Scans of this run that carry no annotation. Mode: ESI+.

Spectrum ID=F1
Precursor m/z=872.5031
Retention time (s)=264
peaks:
  502.294|21
  520.307|69
  521.312|20
  538.318|49
  539.323|17
  556.330|34
  574.338|38
  578.311|25
  596.322|100
  597.327|33

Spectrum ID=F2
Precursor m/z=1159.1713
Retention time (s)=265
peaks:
  520.309|20
  538.319|40
  539.322|11
  556.328|37
  557.334|12
  574.340|100
  575.343|25
  576.342|11
  596.323|47
  597.324|14

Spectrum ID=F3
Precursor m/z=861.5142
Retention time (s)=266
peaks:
  502.298|37
  520.309|68
  521.311|23
  538.320|100
  539.323|37
  540.326|12
  556.330|42
  557.332|17
  574.340|36
  575.341|16

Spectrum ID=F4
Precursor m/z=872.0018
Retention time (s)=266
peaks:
  502.295|36
  520.309|89
  521.312|21
  538.320|75
  539.322|24
  556.330|36
  574.343|33
  578.306|25
  596.322|100
  597.327|35

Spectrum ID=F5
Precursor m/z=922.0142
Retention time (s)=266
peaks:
  502.298|21
  520.311|40
  521.314|12
  538.318|36
  539.325|10
  556.330|15
  574.337|19
  578.314|17
  596.320|17
  922.011|100

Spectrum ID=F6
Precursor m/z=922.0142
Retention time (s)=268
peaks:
  126.023|2
  520.308|6
  521.318|2
  538.319|10
  539.313|3
  556.323|6
  578.315|2
  594.271|2
  789.998|2
  922.013|100

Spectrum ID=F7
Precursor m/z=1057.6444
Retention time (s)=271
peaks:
  504.314|27
  505.316|7
  520.310|23
  521.311|8
  522.323|100
  523.327|32
  524.323|10
  538.318|8
  540.334|25
  541.338|9

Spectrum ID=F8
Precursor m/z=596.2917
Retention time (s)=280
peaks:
  184.072|14
  238.008|4
  256.014|11
  274.026|4
  522.251|3
  560.270|4
  578.276|17
  579.296|5
  594.261|3
  596.290|100

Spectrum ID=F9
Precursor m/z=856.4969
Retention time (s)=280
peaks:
  126.023|5
  504.309|20
  505.320|7
  522.324|100
  523.327|42
  524.328|10
  540.338|24
  541.338|8
  562.323|9
  580.339|10

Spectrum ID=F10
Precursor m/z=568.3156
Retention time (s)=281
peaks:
  126.019|16
  148.003|22
  184.069|11
  504.316|35
  522.321|55
  523.330|18
  526.299|11
  544.305|100
  545.307|39
  562.319|43

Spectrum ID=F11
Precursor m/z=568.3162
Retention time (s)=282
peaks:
  126.022|28
  148.003|26
  184.073|20
  504.311|34
  522.320|49
  523.324|18
  526.292|17
  544.308|100
  545.305|34
  562.311|40

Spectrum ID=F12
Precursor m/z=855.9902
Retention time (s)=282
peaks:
  504.311|17
  505.318|8
  522.323|100
  523.328|30
  524.327|9
  540.335|32
  541.342|7
  544.315|7
  562.319|9
  580.325|11

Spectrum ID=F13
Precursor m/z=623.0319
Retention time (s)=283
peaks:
  393.969|22
  413.975|14
  415.973|15
  455.986|19
  475.993|23
  477.989|39
  540.006|100
  541.009|13
  558.018|33
  623.032|93

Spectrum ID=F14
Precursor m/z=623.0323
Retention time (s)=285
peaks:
  393.969|21
  413.976|12
  415.973|12
  455.988|19
  475.993|23
  477.991|38
  540.006|100
  541.009|11
  558.018|34
  623.032|99

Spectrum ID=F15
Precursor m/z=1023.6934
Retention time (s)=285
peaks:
  412.319|16
  430.332|16
  466.357|7
  504.314|15
  505.319|8
  522.323|100
  523.327|32
  524.323|9
  540.333|24
  541.343|10

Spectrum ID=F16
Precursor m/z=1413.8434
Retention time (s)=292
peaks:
  522.324|49
  523.326|14
  540.337|100
  541.337|33
  558.345|57
  559.354|19
  580.329|40
  1115.667|16
  1137.674|23
  1153.640|17

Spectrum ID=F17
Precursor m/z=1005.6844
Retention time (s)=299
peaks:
  184.071|5
  504.312|23
  505.284|4
  505.319|6
  520.309|4
  522.324|100
  523.326|30
  524.323|8
  540.339|23
  596.292|4

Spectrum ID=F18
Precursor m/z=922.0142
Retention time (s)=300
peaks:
  104.106|5
  184.071|15
  504.302|6
  520.340|6
  522.325|7
  538.308|4
  540.341|3
  562.313|5
  580.318|4
  922.013|100

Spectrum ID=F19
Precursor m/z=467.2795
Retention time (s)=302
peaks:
  159.116|8
  184.074|100
  185.134|8
  187.150|8
  199.147|9
  213.164|11
  255.208|10
  351.303|69
  352.307|21
  414.301|8

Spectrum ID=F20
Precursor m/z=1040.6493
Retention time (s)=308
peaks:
  104.107|17
  184.073|34
  518.291|17
  520.337|95
  521.338|24
  534.314|39
  536.305|100
  537.308|38
  538.351|55
  539.344|17

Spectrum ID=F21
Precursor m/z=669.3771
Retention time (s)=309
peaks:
  126.022|50
  184.072|93
  201.162|36
  215.178|34
  255.209|40
  323.273|27
  379.298|45
  504.315|100
  522.327|62
  651.360|72

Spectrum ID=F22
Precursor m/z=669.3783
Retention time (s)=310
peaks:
  104.110|5
  126.019|6
  130.048|5
  184.073|100
  185.078|12
  201.163|6
  357.199|8
  504.325|6
  622.020|6
  669.385|12

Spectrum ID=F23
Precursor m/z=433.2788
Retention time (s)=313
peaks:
  107.050|6
  119.087|8
  137.001|8
  137.046|100
  159.119|13
  175.147|8
  184.075|26
  227.183|8
  241.196|6
  255.206|7

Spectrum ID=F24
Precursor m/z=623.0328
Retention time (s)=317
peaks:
  331.952|12
  393.969|21
  413.974|14
  415.973|14
  455.988|18
  475.991|23
  477.988|36
  540.005|98
  558.018|31
  623.032|100

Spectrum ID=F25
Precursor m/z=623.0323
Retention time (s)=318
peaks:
  393.971|23
  413.975|15
  415.974|13
  455.987|20
  475.994|23
  477.988|38
  540.005|100
  541.008|11
  558.017|34
  623.031|100

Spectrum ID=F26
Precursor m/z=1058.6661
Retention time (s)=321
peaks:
  383.331|3
  441.333|7
  442.340|3
  459.345|3
  504.313|4
  506.329|100
  507.332|31
  508.331|9
  524.339|10
  525.341|4

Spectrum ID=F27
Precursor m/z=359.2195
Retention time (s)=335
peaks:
  135.117|14
  147.116|15
  149.129|12
  161.130|12
  175.149|13
  201.161|14
  215.180|12
  357.204|11
  357.276|19
  359.218|100

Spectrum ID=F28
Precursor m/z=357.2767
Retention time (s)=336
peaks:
  105.073|63
  107.085|71
  133.102|82
  135.116|100
  147.116|97
  161.133|79
  215.179|64
  233.155|63
  234.158|87
  357.273|82

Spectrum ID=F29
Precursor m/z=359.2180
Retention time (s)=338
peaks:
  105.049|2
  137.094|2
  181.102|2
  184.072|8
  190.075|2
  223.095|2
  271.191|2
  357.206|3
  357.263|2
  359.217|100

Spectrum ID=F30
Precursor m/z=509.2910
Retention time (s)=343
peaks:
  104.104|3
  125.001|6
  149.119|2
  184.072|100
  185.075|7
  411.317|11
  412.328|6
  429.331|12
  430.341|4
  509.298|2

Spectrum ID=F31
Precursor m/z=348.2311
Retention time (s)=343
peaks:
  121.067|6
  125.004|12
  133.095|7
  135.079|7
  172.135|8
  184.073|100
  201.164|9
  210.152|10
  225.130|7
  228.159|16

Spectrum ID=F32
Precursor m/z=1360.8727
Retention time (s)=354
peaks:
  104.110|7
  184.072|7
  454.289|8
  496.336|100
  497.342|22
  498.332|8
  518.322|9
  991.586|7
  991.668|11
  1013.681|7

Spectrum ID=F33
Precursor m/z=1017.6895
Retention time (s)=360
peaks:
  104.107|9
  184.073|100
  185.077|6
  496.338|40
  497.343|12
  518.320|7
  522.353|28
  523.353|7
  544.334|3
  1017.698|4

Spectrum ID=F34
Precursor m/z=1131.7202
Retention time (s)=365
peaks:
  104.106|11
  184.072|78
  185.076|5
  504.343|5
  522.353|100
  523.355|29
  610.371|73
  611.373|23
  632.355|11
  1131.725|13

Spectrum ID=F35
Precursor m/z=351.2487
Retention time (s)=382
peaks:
  125.003|3
  184.073|23
  185.075|3
  264.268|9
  265.274|2
  292.304|2
  320.302|4
  349.234|6
  349.326|3
  351.248|100

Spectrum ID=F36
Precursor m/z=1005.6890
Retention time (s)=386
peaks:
  104.107|11
  184.073|36
  185.071|2
  487.279|2
  506.353|6
  524.208|2
  524.368|100
  525.373|28
  526.373|4
  546.350|3

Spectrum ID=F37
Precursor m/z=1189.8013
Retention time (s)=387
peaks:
  104.108|9
  184.073|85
  185.075|5
  524.370|100
  525.372|29
  526.376|4
  666.433|68
  667.437|24
  668.439|5
  1189.805|25

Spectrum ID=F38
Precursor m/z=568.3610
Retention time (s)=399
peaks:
  101.025|8
  130.090|5
  146.081|11
  155.010|8
  157.048|7
  184.072|100
  185.072|8
  341.301|5
  427.339|27
  428.342|10

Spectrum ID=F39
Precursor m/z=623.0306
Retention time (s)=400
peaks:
  184.073|100
  305.246|20
  321.237|17
  327.227|66
  475.994|18
  477.989|28
  483.369|35
  540.007|80
  558.013|21
  623.033|68

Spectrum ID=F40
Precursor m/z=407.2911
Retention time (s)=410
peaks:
  125.002|3
  184.073|100
  185.076|7
  290.210|31
  291.214|9
  308.217|7
  364.247|7
  365.253|2
  376.331|20
  377.337|5

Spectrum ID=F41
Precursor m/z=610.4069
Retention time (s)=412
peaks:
  125.057|10
  143.071|25
  161.081|23
  168.102|10
  184.073|88
  185.076|8
  186.114|12
  327.228|14
  469.385|100
  470.390|29

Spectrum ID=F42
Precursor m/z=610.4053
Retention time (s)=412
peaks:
  125.059|10
  143.070|25
  155.012|9
  161.082|14
  168.102|16
  184.073|100
  186.112|23
  467.373|11
  469.388|93
  470.392|30

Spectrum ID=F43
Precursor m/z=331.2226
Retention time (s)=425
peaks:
  110.070|3
  133.097|3
  147.107|3
  175.143|5
  184.056|3
  205.028|3
  245.124|3
  245.205|3
  329.245|100
  331.224|35

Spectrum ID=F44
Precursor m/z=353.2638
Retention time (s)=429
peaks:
  95.087|4
  125.001|13
  184.022|4
  184.073|100
  264.273|30
  265.252|3
  331.221|6
  332.210|6
  351.248|4
  353.266|39

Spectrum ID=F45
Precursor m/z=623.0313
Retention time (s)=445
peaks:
  184.074|57
  331.949|12
  393.965|19
  455.983|17
  475.993|24
  477.991|36
  540.006|90
  541.011|11
  558.019|36
  623.031|100

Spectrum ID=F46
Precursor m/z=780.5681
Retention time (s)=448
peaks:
  146.983|23
  184.072|100
  185.077|9
  227.130|12
  481.373|7
  481.425|20
  521.453|13
  603.527|10
  621.554|7
  639.489|8

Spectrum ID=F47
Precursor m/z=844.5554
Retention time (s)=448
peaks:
  184.073|100
  185.074|5
  629.473|3
  659.485|5
  661.534|21
  662.543|10
  785.531|14
  786.539|8
  842.554|3
  844.547|6

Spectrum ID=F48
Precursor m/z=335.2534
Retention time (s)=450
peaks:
  96.073|7
  107.083|7
  109.102|10
  124.063|5
  151.054|6
  161.093|6
  275.181|7
  331.216|10
  333.285|7
  335.254|100

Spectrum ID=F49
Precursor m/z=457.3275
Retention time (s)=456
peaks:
  124.998|11
  137.047|20
  184.074|100
  185.080|14
  199.123|8
  313.261|8
  439.323|18
  455.298|11
  455.337|12
  457.323|68

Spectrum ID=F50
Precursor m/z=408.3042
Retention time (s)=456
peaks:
  109.104|12
  184.073|100
  185.076|9
  206.159|6
  250.179|11
  264.275|16
  266.155|6
  290.209|7
  291.219|6
  406.307|10

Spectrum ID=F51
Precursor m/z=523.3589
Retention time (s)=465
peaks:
  104.105|14
  124.997|5
  184.072|100
  185.074|8
  211.098|6
  267.113|3
  341.302|7
  521.314|3
  521.350|9
  523.357|90

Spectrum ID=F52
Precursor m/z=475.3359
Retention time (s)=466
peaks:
  107.085|7
  137.042|6
  141.122|6
  153.039|10
  184.072|100
  185.077|8
  195.097|34
  196.097|8
  313.257|6
  472.406|10

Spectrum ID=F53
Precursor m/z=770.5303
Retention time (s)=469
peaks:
  125.001|2
  146.980|5
  184.073|100
  185.075|3
  587.462|19
  588.470|7
  589.469|2
  711.457|12
  712.461|5
  770.533|6

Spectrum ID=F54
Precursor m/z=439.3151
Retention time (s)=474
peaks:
  98.986|1
  169.074|1
  184.076|12
  185.074|2
  240.076|1
  271.096|1
  341.317|1
  437.303|4
  437.408|1
  439.317|100

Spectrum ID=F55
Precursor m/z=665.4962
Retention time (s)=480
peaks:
  184.072|36
  185.077|7
  311.287|4
  312.281|3
  353.225|7
  354.231|4
  409.246|4
  410.259|3
  663.421|3
  665.493|100

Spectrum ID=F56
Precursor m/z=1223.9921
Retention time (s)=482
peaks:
  423.321|100
  424.325|29
  425.329|4
  441.332|25
  442.336|7
  443.340|1
  464.348|1
  823.657|9
  824.661|5
  825.664|1

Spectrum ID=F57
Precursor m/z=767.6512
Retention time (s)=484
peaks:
  146.982|4
  184.073|35
  185.078|4
  367.315|100
  368.320|22
  369.322|4
  585.447|8
  586.454|3
  587.459|5
  709.440|5

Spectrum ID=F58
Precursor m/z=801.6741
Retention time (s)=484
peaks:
  146.982|7
  184.073|100
  185.076|6
  401.339|70
  402.342|21
  614.481|9
  615.491|17
  616.497|7
  739.485|7
  798.558|6

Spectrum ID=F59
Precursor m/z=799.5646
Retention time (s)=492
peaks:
  146.982|17
  184.072|100
  613.475|20
  614.482|11
  615.494|63
  616.497|27
  737.470|11
  739.487|42
  740.494|19
  799.565|12

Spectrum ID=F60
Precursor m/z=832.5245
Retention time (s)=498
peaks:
  146.981|16
  184.071|100
  613.478|35
  614.487|16
  645.502|19
  646.511|18
  737.473|13
  769.503|13
  773.450|14
  832.516|14

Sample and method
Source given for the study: animalia
Acquired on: maXis
Preparation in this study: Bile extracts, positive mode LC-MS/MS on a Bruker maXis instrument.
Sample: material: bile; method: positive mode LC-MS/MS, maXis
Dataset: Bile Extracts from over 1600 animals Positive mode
